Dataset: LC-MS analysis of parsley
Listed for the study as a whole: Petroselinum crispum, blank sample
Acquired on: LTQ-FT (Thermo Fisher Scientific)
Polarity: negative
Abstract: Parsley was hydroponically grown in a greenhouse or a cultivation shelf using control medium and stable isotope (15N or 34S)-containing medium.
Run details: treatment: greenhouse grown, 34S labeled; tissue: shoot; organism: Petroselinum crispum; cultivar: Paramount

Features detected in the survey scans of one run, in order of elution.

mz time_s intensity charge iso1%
519.244 2532 4.3e4 - -
453.233 2532 2.3e4 - -
517.156 2547 1.8e6 1 24
545.224 2547 1.6e5 - -
377.182 2547 1.5e5 - -
549.219 2547 7.6e4 - -
399.094 2547 5.7e4 - -
371.171 2547 3.7e4 - -
331.177 2547 2.2e4 - -
581.242 2547 1.4e4 - -
712.351 2547 1.1e4 - -
325.093 2566 1.4e7 1 15
597.182 2566 9.3e5 - -
787.302 2566 7.1e5 - -
373.187 2566 1.6e5 - -
526.211 2566 8.0e4 - -
459.188 2566 6.1e4 - -
419.193 2566 3.8e4 - -
563.235 2566 1.4e4 - -
799.299 2579 1.7e5 - -
593.208 2579 9.7e4 1 31
429.213 2579 3.6e4 - -
507.208 2597 1.0e6 - -
547.240 2597 9.1e5 - -
461.203 2597 7.1e5 1 24
367.104 2597 7.1e5 - -
512.244 2597 2.0e5 - -
593.284 2597 5.4e4 - -
405.176 2597 4.9e4 - -
191.056 2597 3.0e4 - -
551.233 2597 2.5e4 - -
650.233 2597 1.1e4 - -
589.177 2615 7.7e5 1 29
503.250 2615 2.3e5 - -
591.192 2615 2.1e5 - -
341.124 2615 8.6e4 - -
347.171 2615 7.9e4 - -
591.268 2615 6.3e4 - -
663.286 2615 3.7e4 - -
505.260 2615 1.2e4 - -
